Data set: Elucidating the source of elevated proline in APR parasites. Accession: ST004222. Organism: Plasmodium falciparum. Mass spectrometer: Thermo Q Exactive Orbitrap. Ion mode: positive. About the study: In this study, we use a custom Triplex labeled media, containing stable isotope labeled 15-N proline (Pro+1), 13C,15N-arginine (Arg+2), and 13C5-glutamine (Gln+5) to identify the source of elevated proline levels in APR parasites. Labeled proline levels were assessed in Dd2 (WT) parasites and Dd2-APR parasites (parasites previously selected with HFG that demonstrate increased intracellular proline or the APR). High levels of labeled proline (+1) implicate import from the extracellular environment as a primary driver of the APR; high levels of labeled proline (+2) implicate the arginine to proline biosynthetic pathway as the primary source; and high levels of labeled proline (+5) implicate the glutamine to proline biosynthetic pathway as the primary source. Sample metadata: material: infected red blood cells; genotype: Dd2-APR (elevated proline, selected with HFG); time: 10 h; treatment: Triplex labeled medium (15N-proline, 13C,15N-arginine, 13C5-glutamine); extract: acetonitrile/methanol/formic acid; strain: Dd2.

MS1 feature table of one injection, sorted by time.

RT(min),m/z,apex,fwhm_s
0.32,105.070,6.9e5,3
0.32,143.959,1.9e5,2
0.32,214.126,8.5e5,3
0.32,158.050,3.6e5,3
0.32,82.073,3.3e5,2
0.32,82.061,3.0e5,2
0.32,123.117,2.1e5,2
0.33,214.173,1.1e6,3
0.33,123.094,2.0e5,1
0.33,82.050,2.0e5,1
0.34,214.057,1.1e6,2
0.34,214.007,1.0e6,1
0.34,157.974,4.0e5,2
0.34,82.033,3.5e5,2
0.37,214.081,1.5e6,2
0.37,214.056,1.4e6,1
0.37,88.051,1.2e6,1
0.37,217.089,1.0e6,1
0.37,88.076,1.0e6,2
0.37,110.020,1.0e6,1
0.37,101.071,9.5e5,1
0.37,214.169,9.4e5,2
0.37,216.096,8.2e5,1
0.37,212.165,8.2e5,1
0.37,157.975,8.1e5,1
0.37,98.071,7.4e5,1
0.37,143.959,6.0e5,2
0.37,86.060,5.9e5,1
0.37,159.027,5.9e5,1
0.37,210.149,5.5e5,2
0.37,158.034,5.3e5,2
0.37,158.049,4.9e5,1
0.37,99.067,4.8e5,1
0.37,107.070,4.5e5,3
0.37,102.091,4.5e5,2
0.37,123.055,4.1e5,1
0.37,72.081,3.8e5,1
0.37,158.078,3.8e5,1
0.37,99.055,3.7e5,1
0.37,155.068,3.2e5,3
0.37,116.071,3.2e5,2
0.37,78.042,3.2e5,1
0.37,125.083,2.9e5,1
0.37,89.060,2.9e5,6
0.37,140.956,2.7e5,2
0.37,160.031,2.7e5,1
0.37,113.107,2.5e5,1
0.37,226.054,2.4e5,2
0.37,140.984,2.1e5,1
0.37,161.026,2.0e5,1
0.37,129.066,1.9e5,1
0.37,140.082,1.9e5,2
0.37,142.000,1.9e5,1
0.37,85.040,1.8e5,1
0.37,214.009,1.3e6,1
0.37,163.133,1.2e6,5
0.37,214.124,1.2e6,1
0.37,214.174,9.2e5,1
0.37,171.149,8.6e5,30
0.37,126.066,8.4e5,3
0.37,231.117,4.8e5,1
0.37,214.073,3.7e5,2
0.37,158.081,3.7e5,1
0.37,97.040,3.3e5,3
0.37,200.973,3.0e5,1
0.37,223.054,2.8e5,2
0.37,192.139,2.4e5,21
0.37,230.085,1.8e5,3
0.38,172.957,7.7e5,4
0.38,225.070,4.5e5,5
0.38,140.996,3.9e5,4
0.38,262.074,1.9e5,2
0.39,185.038,5.2e5,9
0.39,124.040,3.0e5,10
0.39,80.948,2.0e5,31
0.39,174.954,1.9e5,4
0.40,138.996,6.9e5,3
0.40,139.988,1.1e6,6
0.40,184.986,1.1e6,5
0.40,144.982,8.3e5,29
0.40,186.981,3.8e5,6
0.41,180.990,1.9e5,4
0.42,146.981,3.9e5,5
0.48,114.092,2.5e5,64
0.49,85.076,2.1e5,1
0.50,123.092,3.5e5,7
0.56,141.959,5.8e5,14
0.57,138.996,3.9e5,1
0.57,118.066,9.9e5,2
0.57,85.076,4.8e5,1
0.59,146.981,3.2e5,8
0.64,123.092,3.5e5,14
0.68,118.065,9.2e5,5
0.75,123.092,3.4e5,2
0.81,123.092,3.5e5,6
0.86,250.988,1.9e5,2
0.89,223.989,5.8e5,60
0.89,123.092,3.8e5,3
0.89,118.065,1.1e6,22
0.91,158.154,2.5e5,62
0.92,250.178,2.2e5,36
0.97,123.092,3.7e5,2
0.97,208.882,1.9e5,7
1.03,123.092,3.9e5,29
1.04,443.008,2.3e5,8
1.04,421.026,7.8e5,9
1.05,81.045,7.4e5,1
1.05,123.080,5.3e5,1
1.05,99.055,2.6e5,1
1.06,357.060,2.5e5,7
1.07,369.352,1.1e6,7
1.08,367.337,3.0e5,8
1.09,83.060,6.8e5,22
1.09,85.076,4.5e5,1
1.09,81.045,3.6e5,1
1.10,239.149,3.3e5,68
1.13,118.065,9.0e5,5
1.13,378.358,2.9e5,5
1.13,361.332,2.7e5,5
1.13,151.097,2.2e5,19
1.13,449.255,2.0e5,5
1.13,228.196,7.5e5,41
1.13,319.285,4.4e5,5
1.13,421.224,4.0e5,5
1.13,463.271,2.8e5,6
1.13,364.343,2.7e5,5
1.13,347.316,2.2e5,5
1.14,336.311,3.4e5,5
1.14,77.038,2.0e5,12
1.16,111.020,2.7e5,10
1.16,140.107,5.7e5,65
1.19,111.020,3.3e5,4
1.20,226.181,5.1e5,30
1.20,273.091,4.5e5,6
1.20,399.251,3.6e5,70
1.20,507.297,2.0e5,5
1.20,422.385,1.9e5,5
1.22,195.123,2.9e5,66
1.22,465.250,2.1e5,8
1.22,380.338,2.0e5,5
1.24,144.982,5.3e5,25
1.28,118.065,9.0e5,5
1.30,385.179,2.4e5,6
1.31,471.367,2.0e5,3
1.32,118.065,8.1e5,2
1.34,371.163,4.3e5,5
1.35,118.065,8.5e5,2
1.35,424.364,1.8e5,2
1.35,81.045,3.0e5,1
1.35,85.076,2.6e5,1
1.37,357.148,2.7e5,4
1.37,118.065,7.9e5,2
1.39,77.038,2.0e5,13
1.40,466.411,2.3e5,3
1.41,452.395,2.4e5,3
1.41,457.351,1.9e5,3
1.43,424.364,5.4e5,2
1.43,504.321,2.7e5,2
1.43,429.319,5.3e5,2
1.47,680.583,5.7e5,4
1.47,197.081,5.0e5,5
1.47,295.227,4.3e5,5
1.47,277.217,4.2e5,6
1.47,678.568,3.2e5,5
1.47,682.598,2.4e5,3
1.47,702.568,2.1e5,6
1.48,693.544,3.6e5,5
1.48,691.608,3.0e5,4
1.49,269.227,6.7e5,5
1.49,684.204,4.9e5,4
1.49,652.589,3.0e5,5
1.49,774.281,2.8e5,5
1.49,388.293,2.7e5,5
1.49,776.233,2.1e5,3
1.49,115.054,1.9e5,6
1.50,610.185,8.7e5,4
1.50,674.573,6.3e5,4
1.50,203.180,4.1e5,4
1.50,683.544,3.9e5,5
1.50,293.212,3.0e5,6
1.50,679.570,2.3e5,5
1.50,76.508,2.0e5,4
1.50,287.237,1.3e6,4
1.50,387.290,1.1e6,4
1.50,669.546,1.1e6,4
1.50,671.562,8.9e5,5
1.50,625.520,8.0e5,5
1.50,627.537,6.6e5,6
1.50,285.222,6.5e5,4
1.50,201.164,4.6e5,3
1.50,650.572,4.3e5,4
1.50,691.529,4.1e5,7
1.50,73.618,3.9e5,4
1.50,629.552,3.8e5,5
1.50,129.070,3.4e5,5
1.50,676.552,2.9e5,7
1.50,647.562,2.9e5,6
1.50,289.253,2.9e5,4
1.50,76.284,2.8e5,3
1.50,655.571,2.6e5,6
1.50,631.567,2.5e5,5
1.50,199.149,2.0e5,5
1.50,653.592,1.9e5,2
1.50,710.571,1.8e5,2
1.50,73.716,1.8e5,3
1.50,727.568,1.8e5,5
1.51,361.274,1.5e6,5
1.51,624.557,1.4e6,5
1.51,263.237,1.4e6,5
1.51,665.513,1.3e6,8
1.51,219.175,1.2e6,4
1.51,327.290,1.2e6,4
1.51,667.529,1.2e6,5
1.51,626.573,1.2e6,4
1.51,622.545,1.1e6,4
1.51,70.727,1.1e6,4
1.51,70.951,1.1e6,4
1.51,616.502,1.0e6,7
1.51,363.290,8.2e5,4
1.51,648.558,8.0e5,5
1.51,73.394,7.6e5,4
1.51,70.503,7.4e5,5
1.51,359.259,6.5e5,4
1.51,131.086,6.3e5,6
1.51,537.167,6.0e5,3
1.51,591.535,5.7e5,3
1.51,665.463,5.5e5,3
1.51,261.222,5.5e5,4
1.51,623.564,5.1e5,4
1.51,117.070,5.0e5,7
1.51,245.227,4.6e5,5
1.51,657.529,4.6e5,4
1.51,71.062,4.5e5,4
1.51,70.839,4.4e5,4
1.51,145.101,4.4e5,6
1.51,336.262,4.2e5,3
1.51,653.554,3.6e5,5
1.51,680.481,3.6e5,3
1.51,70.950,3.4e5,4
1.51,73.505,3.3e5,4
1.51,217.159,3.3e5,6
1.51,70.726,3.2e5,5
1.51,70.615,3.2e5,4
1.51,311.237,3.2e5,4
1.51,73.170,3.1e5,4
1.51,71.175,3.1e5,4
1.51,353.305,3.0e5,4
1.51,385.274,2.9e5,6
1.51,708.556,2.6e5,3
1.51,171.117,2.6e5,3
1.51,128.062,2.6e5,3
1.51,544.458,2.6e5,4
1.51,73.392,2.5e5,4
1.51,574.492,2.4e5,4
1.51,689.513,2.4e5,4
1.51,694.547,2.3e5,3
1.51,680.526,2.1e5,3
1.51,185.133,2.1e5,4
1.51,547.473,2.1e5,3
1.51,271.242,2.0e5,2
1.51,590.523,1.9e5,3
1.51,295.243,1.8e5,5
1.51,511.441,1.8e5,3
1.51,595.531,1.1e6,4
1.51,591.500,1.0e6,6
1.51,682.540,8.0e5,5
1.51,325.274,5.6e5,5
1.51,563.505,3.6e5,4
1.51,187.148,2.4e5,4
1.51,247.242,2.2e5,3
1.51,359.029,1.9e5,4
1.51,599.505,1.2e6,6
1.51,702.214,9.8e5,3
1.51,265.253,5.3e5,4
1.51,654.568,5.0e5,7
1.51,549.489,4.5e5,5
1.51,538.165,3.6e5,4
1.51,599.543,3.2e5,3
1.51,515.393,3.1e5,2
1.51,651.536,3.0e5,6
1.51,516.428,2.7e5,4
1.51,664.500,2.7e5,4
1.51,369.338,2.7e5,3
1.51,353.269,2.6e5,4
1.51,70.502,2.4e5,4
1.51,653.283,2.3e5,2
1.51,580.495,2.1e5,2
1.51,177.164,1.9e5,3
1.52,656.526,1.2e6,4
1.52,311.258,1.2e6,5
1.52,536.166,1.1e6,4
1.52,638.338,9.3e5,3
1.52,584.526,7.9e5,4
1.52,593.516,6.6e5,5
1.52,139.988,6.3e5,1
1.52,630.511,6.1e5,3
1.52,606.511,5.9e5,3
1.52,510.438,5.5e5,2
1.52,573.489,4.9e5,5
1.52,496.422,4.1e5,3
1.52,589.520,3.8e5,5
1.52,267.211,3.7e5,3
1.52,652.553,3.3e5,7
1.52,623.505,3.1e5,7
1.52,141.984,3.1e5,1
1.52,173.133,3.0e5,4
1.52,248.059,2.9e5,6
1.52,389.306,2.9e5,3
1.52,629.515,2.7e5,5
1.52,501.377,2.6e5,2
1.52,429.090,2.5e5,8
1.52,143.086,2.4e5,5
1.52,70.279,2.3e5,4
1.52,157.102,2.3e5,5
1.52,604.386,2.3e5,2
1.52,583.514,1.9e5,6
1.52,364.293,1.8e5,4
1.52,639.498,1.5e6,13
1.52,628.196,1.2e6,3
1.52,649.561,3.8e5,3
1.52,623.544,2.7e5,3
1.52,365.306,2.3e5,5
1.52,587.467,2.1e5,5
1.53,70.809,7.6e5,1
1.53,598.542,6.6e5,5
1.53,614.485,3.0e5,13
1.53,550.492,2.2e5,3
1.53,447.349,2.1e5,11
1.53,482.406,2.0e5,2
1.53,650.537,1.8e5,6
1.53,355.070,9.8e5,6
1.53,582.510,4.5e5,5
1.53,597.489,3.5e5,4
1.53,519.140,2.4e5,3
1.53,656.582,2.1e5,3
1.53,677.553,1.9e5,9
1.54,299.062,3.6e5,8
1.54,72.702,1.5e6,6
1.54,70.922,9.3e5,5
1.54,554.177,6.4e5,4
1.54,634.650,5.6e5,4
1.54,72.814,5.2e5,6
1.54,72.701,4.7e5,6
1.54,473.346,3.0e5,2
1.54,575.285,3.0e5,2
1.54,159.325,2.9e5,6
1.54,637.724,2.8e5,2
1.54,224.063,2.1e5,6
1.54,72.813,2.0e5,6
1.54,369.339,1.9e5,6
1.54,163.581,1.8e5,5
1.55,223.064,1.3e6,5
1.55,581.243,6.8e5,4
1.55,468.391,6.2e5,2
1.55,628.551,2.2e5,2
1.55,357.068,2.0e5,5
1.55,71.085,5.8e5,2
1.55,113.133,5.4e5,6
1.55,592.568,3.6e5,5
1.55,150.027,8.8e5,6
1.55,190.072,2.3e5,4
1.55,635.654,2.3e5,4
1.55,457.296,2.2e5,6
1.55,678.333,1.9e5,4
1.56,344.295,1.2e6,5
1.56,445.121,8.8e5,4
1.56,297.083,6.1e5,4
1.56,190.050,3.7e5,6
1.56,425.306,3.5e5,5
1.56,463.131,2.8e5,3
1.56,548.302,2.4e5,4
1.56,590.552,6.5e5,4
1.56,632.635,1.8e5,3
1.57,167.034,1.2e6,6
1.57,659.288,9.9e5,6
1.57,588.537,4.5e5,4
1.57,474.323,3.3e5,5
1.57,308.295,3.0e5,4
1.57,586.520,2.9e5,4
1.57,562.521,2.0e5,5
1.57,655.493,1.9e5,6
1.57,637.482,6.4e5,2
1.57,564.536,5.3e5,5
1.57,419.316,3.9e5,6
1.57,345.299,3.2e5,5
1.57,355.285,2.8e5,7
1.57,261.149,2.7e5,5
1.57,167.056,2.1e5,4
1.57,654.511,2.0e5,2
1.57,657.507,1.8e5,5
1.58,488.395,2.7e5,11
1.58,329.161,2.0e5,3
1.58,385.337,4.0e5,4
1.58,282.280,2.7e5,4
1.58,330.280,2.1e5,4
1.58,413.233,1.9e5,4
1.58,397.311,1.8e5,8
1.59,440.317,4.9e5,4
1.59,431.353,4.2e5,4
1.59,403.233,3.1e5,4
